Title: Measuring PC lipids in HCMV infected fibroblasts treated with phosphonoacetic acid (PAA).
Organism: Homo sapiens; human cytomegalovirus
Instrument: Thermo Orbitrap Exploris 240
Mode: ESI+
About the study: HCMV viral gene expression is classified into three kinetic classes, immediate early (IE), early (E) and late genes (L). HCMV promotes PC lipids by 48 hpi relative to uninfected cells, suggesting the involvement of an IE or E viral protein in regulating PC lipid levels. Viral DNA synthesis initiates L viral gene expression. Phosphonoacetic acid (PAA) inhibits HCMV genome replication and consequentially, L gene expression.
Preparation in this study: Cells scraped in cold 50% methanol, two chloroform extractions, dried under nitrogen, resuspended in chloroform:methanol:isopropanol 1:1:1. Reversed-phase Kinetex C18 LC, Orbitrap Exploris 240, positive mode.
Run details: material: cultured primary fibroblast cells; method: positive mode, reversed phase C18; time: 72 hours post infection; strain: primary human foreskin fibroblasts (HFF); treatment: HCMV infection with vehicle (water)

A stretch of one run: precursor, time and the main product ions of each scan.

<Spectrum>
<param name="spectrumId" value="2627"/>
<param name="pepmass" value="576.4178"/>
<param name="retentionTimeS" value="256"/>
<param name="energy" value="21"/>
<m_z>102.1277 175.1815 203.0852 227.9065 236.1929 257.8009 316.9400 470.6949 576.4135</m_z>
<y>7603 1477 10000 1588 1571 1628 1503 1619 2588</y>
</Spectrum>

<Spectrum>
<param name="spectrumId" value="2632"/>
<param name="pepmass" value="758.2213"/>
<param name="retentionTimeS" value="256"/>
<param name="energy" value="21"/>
<m_z>149.0449 152.1881 153.0074 167.0564 221.0847 225.0423 239.0951 247.7501 281.0509 299.0616 317.8206 341.0177 344.9789 355.0696 359.0282 415.0363 429.0886 448.2148 503.1082 704.7853 758.2217</m_z>
<y>740 211 238 223 978 247 402 199 1398 2400 217 679 245 1414 1243 834 1486 203 1306 236 10000</y>
</Spectrum>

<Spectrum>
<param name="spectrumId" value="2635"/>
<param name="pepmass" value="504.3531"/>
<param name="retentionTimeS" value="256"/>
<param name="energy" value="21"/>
<m_z>76.9378 102.1277 112.9690 157.1659 283.9906 335.2742 360.0935 361.2746 363.2806</m_z>
<y>3816 10000 3962 4102 4224 4065 4055 5293 7251</y>
</Spectrum>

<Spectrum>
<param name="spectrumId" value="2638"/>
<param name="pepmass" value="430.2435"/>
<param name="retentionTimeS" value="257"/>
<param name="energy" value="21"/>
<m_z>65.9002 98.9841 158.9644 242.0879 285.0936 360.0293 430.2430</m_z>
<y>2848 4956 4382 3058 2753 3042 10000</y>
</Spectrum>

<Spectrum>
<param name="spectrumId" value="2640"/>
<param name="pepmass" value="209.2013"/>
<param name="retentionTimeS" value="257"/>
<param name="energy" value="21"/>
<m_z>51.9022 149.0231 187.8811 209.2011</m_z>
<y>96 190 108 10000</y>
</Spectrum>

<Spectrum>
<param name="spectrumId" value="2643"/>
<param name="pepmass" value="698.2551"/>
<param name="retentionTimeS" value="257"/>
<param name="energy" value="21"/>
<m_z>74.9288 85.9454 154.1599 174.1249 203.0850 203.1203 221.0844 225.0425 239.0951 295.1033 299.0620 369.1223 470.8766 557.8422 667.4711 698.2568</m_z>
<y>1384 1644 1331 1387 7812 1481 4985 3308 4080 4197 1844 3440 1432 1710 1418 10000</y>
</Spectrum>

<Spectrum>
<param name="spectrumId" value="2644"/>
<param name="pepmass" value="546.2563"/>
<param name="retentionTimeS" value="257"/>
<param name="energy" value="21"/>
<m_z>62.0860 69.0284 167.9799 184.0735 185.9904 203.0849 203.8405 207.9984 240.1635 546.2558</m_z>
<y>350 360 817 1334 407 2440 361 496 365 10000</y>
</Spectrum>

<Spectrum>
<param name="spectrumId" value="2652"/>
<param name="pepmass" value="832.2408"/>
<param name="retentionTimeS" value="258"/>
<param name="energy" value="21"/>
<m_z>88.9183 183.9715 281.0511 355.0698 356.0709 497.0846 688.7735 709.0513</m_z>
<y>1803 1417 3269 10000 4617 1718 1755 1763</y>
</Spectrum>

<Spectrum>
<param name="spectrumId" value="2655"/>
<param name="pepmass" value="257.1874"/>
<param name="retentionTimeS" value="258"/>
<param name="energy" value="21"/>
<m_z>88.0756 195.0128 257.1881</m_z>
<y>708 659 10000</y>
</Spectrum>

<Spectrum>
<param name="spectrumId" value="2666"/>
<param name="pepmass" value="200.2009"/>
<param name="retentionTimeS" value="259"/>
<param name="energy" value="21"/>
<m_z>74.0963 100.0755 107.9601 140.1433 200.2009</m_z>
<y>213 150 133 3130 10000</y>
</Spectrum>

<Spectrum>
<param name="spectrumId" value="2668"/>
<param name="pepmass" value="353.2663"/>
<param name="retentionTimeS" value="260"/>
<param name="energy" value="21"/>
<m_z>67.9999 80.9478 164.9350 203.8877 333.1027 353.2661</m_z>
<y>774 897 768 729 726 10000</y>
</Spectrum>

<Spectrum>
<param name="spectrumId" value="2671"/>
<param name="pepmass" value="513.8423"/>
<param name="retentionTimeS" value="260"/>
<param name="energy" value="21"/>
<m_z>72.0630 104.0550 151.0134 184.0735 193.8599 418.4147 471.7955</m_z>
<y>2556 2693 2058 10000 2330 2416 3472</y>
</Spectrum>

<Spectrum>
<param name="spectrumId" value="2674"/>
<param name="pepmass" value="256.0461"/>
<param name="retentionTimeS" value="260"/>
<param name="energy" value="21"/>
<m_z>194.0096 256.0458</m_z>
<y>5944 10000</y>
</Spectrum>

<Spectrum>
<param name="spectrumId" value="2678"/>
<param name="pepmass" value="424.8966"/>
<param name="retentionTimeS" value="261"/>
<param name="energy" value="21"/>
<m_z>60.9157 158.9642 183.8284 290.1904 291.0021 365.1918 407.3362 424.8955</m_z>
<y>2447 10000 2743 2857 2869 2906 2518 5584</y>
</Spectrum>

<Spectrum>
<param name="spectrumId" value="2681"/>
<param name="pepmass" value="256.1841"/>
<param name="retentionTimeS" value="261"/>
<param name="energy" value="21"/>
<m_z>194.0093 203.0854 256.1843</m_z>
<y>1360 801 10000</y>
</Spectrum>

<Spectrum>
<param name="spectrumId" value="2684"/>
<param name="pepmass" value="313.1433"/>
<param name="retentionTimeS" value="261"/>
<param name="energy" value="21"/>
<m_z>70.9926 91.0539 202.0898 211.1679 281.0508 299.0610</m_z>
<y>3931 8506 8922 4511 4682 10000</y>
</Spectrum>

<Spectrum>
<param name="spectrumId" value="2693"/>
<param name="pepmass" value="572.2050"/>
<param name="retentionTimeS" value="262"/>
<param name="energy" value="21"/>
<m_z>61.9708 69.0772 184.0732 276.1851 346.9743</m_z>
<y>3305 3284 10000 3829 3923</y>
</Spectrum>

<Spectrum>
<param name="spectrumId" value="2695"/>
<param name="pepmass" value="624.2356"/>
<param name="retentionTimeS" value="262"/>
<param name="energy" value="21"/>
<m_z>150.0465 191.9470 225.0431 239.0951 293.3669 294.9866 295.1040 369.1229 393.0382 413.0175 557.7736 624.2356</m_z>
<y>2866 2930 4324 4912 2817 3516 4724 4089 3162 3301 2827 10000</y>
</Spectrum>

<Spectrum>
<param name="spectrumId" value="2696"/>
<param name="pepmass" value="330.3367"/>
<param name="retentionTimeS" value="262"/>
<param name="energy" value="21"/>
<m_z>93.0935 119.0867 152.1076 171.0217 197.7952 202.0896 267.2162 294.2473 312.3263 330.3364</m_z>
<y>378 398 466 359 401 663 458 447 1970 10000</y>
</Spectrum>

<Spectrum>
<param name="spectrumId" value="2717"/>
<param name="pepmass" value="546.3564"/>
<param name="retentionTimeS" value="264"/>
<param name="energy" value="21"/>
<m_z>184.0734 485.2043 546.3539</m_z>
<y>10000 900 7544</y>
</Spectrum>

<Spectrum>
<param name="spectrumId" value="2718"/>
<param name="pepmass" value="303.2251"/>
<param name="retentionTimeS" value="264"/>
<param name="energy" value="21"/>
<m_z>54.9357 83.8763 85.0911 102.1278 236.7848 273.8788</m_z>
<y>3593 3957 3406 10000 3129 3411</y>
</Spectrum>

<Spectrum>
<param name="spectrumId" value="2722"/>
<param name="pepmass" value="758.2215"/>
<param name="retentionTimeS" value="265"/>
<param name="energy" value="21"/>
<m_z>101.9136 149.0448 166.1292 167.0555 184.0730 221.0841 225.0430 239.0946 281.0515 281.0690 295.7706 299.0617 339.0943 341.0175 355.0700 359.0281 415.0361 429.0886 503.1068 573.4943 752.7659 758.2211</m_z>
<y>215 588 238 331 349 561 456 539 1379 286 221 2651 298 816 1260 1584 1306 1498 900 216 215 10000</y>
</Spectrum>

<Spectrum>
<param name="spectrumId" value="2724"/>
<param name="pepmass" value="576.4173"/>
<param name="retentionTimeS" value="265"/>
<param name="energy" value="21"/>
<m_z>75.9238 102.1277 241.2216 307.8853 576.4184</m_z>
<y>1519 10000 1682 1295 4270</y>
</Spectrum>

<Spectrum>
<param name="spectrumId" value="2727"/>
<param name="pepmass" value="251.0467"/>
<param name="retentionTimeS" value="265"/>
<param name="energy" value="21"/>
<m_z>61.9431 120.0207 122.1078 126.0316 136.0442 223.0764 251.0466</m_z>
<y>429 408 404 368 402 472 10000</y>
</Spectrum>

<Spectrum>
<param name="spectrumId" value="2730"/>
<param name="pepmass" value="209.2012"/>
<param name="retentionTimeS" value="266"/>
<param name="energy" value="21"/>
<m_z>87.9455 111.0641 116.0559 149.0232 209.2012</m_z>
<y>98 95 107 334 10000</y>
</Spectrum>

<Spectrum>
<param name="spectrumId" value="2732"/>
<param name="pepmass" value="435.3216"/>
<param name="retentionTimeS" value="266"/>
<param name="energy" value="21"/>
<m_z>54.1888 65.6704 67.4932 70.1749 72.5250 92.8714 98.4404 186.8326</m_z>
<y>10000 7734 7764 8550 8296 8354 9561 7485</y>
</Spectrum>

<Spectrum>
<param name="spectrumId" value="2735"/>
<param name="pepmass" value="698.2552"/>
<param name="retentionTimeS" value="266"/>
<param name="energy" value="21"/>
<m_z>88.9066 221.0841 225.0433 239.0945 295.1032 299.0625 303.2478 305.9935 331.1921 369.1221 569.1770 698.2565</m_z>
<y>1508 2722 1873 2625 1644 1620 1342 1305 1387 3130 1320 10000</y>
</Spectrum>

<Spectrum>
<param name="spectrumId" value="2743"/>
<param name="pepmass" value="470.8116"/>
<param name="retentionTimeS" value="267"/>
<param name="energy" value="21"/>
<m_z>50.5553 50.8769 51.3379 53.5137 57.7888 60.6417 73.7745 106.2441 222.5275 245.3877 286.9112 362.8871</m_z>
<y>9619 9468 9863 8560 9248 8745 7905 10000 9419 9492 9258 8628</y>
</Spectrum>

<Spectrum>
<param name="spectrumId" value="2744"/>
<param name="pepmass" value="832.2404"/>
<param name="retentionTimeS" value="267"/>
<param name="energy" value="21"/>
<m_z>95.1059 124.1275 149.0452 208.8280 221.0853 239.0946 281.0502 299.0618 341.0181 344.0060 355.0699 415.0381 832.2402</m_z>
<y>495 489 710 595 1231 654 932 1968 778 470 5684 959 10000</y>
</Spectrum>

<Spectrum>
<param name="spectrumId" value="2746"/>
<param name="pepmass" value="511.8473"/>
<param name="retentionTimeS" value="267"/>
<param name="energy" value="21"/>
<m_z>82.0024 89.0598 110.8452 133.0861 256.2650 392.8809 416.4224</m_z>
<y>4226 5322 4004 10000 5918 3879 4336</y>
</Spectrum>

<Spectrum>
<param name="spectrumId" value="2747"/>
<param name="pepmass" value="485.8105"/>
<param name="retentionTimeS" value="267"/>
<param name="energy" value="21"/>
<m_z>139.8720 250.9571 283.3387 368.0461 412.3276 414.0997</m_z>
<y>8823 8970 8696 8740 8423 10000</y>
</Spectrum>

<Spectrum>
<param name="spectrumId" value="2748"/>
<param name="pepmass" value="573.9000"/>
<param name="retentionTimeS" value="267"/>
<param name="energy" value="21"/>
<m_z>105.0698 306.8563 315.7860 346.2860 514.2355</m_z>
<y>10000 3179 3464 3191 3345</y>
</Spectrum>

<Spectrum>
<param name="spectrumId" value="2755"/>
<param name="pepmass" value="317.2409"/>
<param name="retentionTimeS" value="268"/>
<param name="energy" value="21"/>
<m_z>65.0549 73.9377 99.9211 102.1276 118.0732 172.1135 203.0854 212.8975</m_z>
<y>1649 1929 1755 8140 3171 1786 10000 1935</y>
</Spectrum>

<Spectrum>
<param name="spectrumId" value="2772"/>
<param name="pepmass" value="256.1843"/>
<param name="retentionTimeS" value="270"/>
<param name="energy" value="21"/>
<m_z>88.0756 194.0093 256.1842</m_z>
<y>673 1340 10000</y>
</Spectrum>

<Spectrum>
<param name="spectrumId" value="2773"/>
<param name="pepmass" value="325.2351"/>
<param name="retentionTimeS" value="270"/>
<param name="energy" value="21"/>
<m_z>55.9443 72.0665 135.8634 203.0850 325.2349</m_z>
<y>121 126 127 675 10000</y>
</Spectrum>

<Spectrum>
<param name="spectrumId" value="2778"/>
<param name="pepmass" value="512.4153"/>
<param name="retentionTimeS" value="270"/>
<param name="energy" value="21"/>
<m_z>60.9995 70.0101 89.0599 133.0859 184.0726 264.9072 327.1995 358.3284 490.0211 512.4147</m_z>
<y>2871 2539 4507 6997 3105 2939 2786 2607 2700 10000</y>
</Spectrum>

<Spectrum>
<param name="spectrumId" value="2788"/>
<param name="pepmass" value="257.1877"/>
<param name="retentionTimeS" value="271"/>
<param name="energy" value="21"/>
<m_z>88.0757 102.0913 195.0129 203.0855 257.1879</m_z>
<y>819 937 900 2449 10000</y>
</Spectrum>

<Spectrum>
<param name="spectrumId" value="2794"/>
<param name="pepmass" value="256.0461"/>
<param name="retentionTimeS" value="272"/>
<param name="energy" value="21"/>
<m_z>88.0757 194.0093 256.0457</m_z>
<y>3396 7559 10000</y>
</Spectrum>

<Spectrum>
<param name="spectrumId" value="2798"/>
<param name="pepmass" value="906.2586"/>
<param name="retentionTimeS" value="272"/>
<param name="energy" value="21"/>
<m_z>203.7847 355.0702 359.0283 373.2984 375.1905 429.0888 433.3958 493.9452 681.1539 906.2583</m_z>
<y>1790 3159 1829 1853 1987 4385 2097 1719 1754 10000</y>
</Spectrum>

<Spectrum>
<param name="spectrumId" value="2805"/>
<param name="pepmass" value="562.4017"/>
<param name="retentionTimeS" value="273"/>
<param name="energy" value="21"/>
<m_z>88.1120 123.1445 193.0644 364.3394 422.8949</m_z>
<y>10000 1127 1063 1012 1167</y>
</Spectrum>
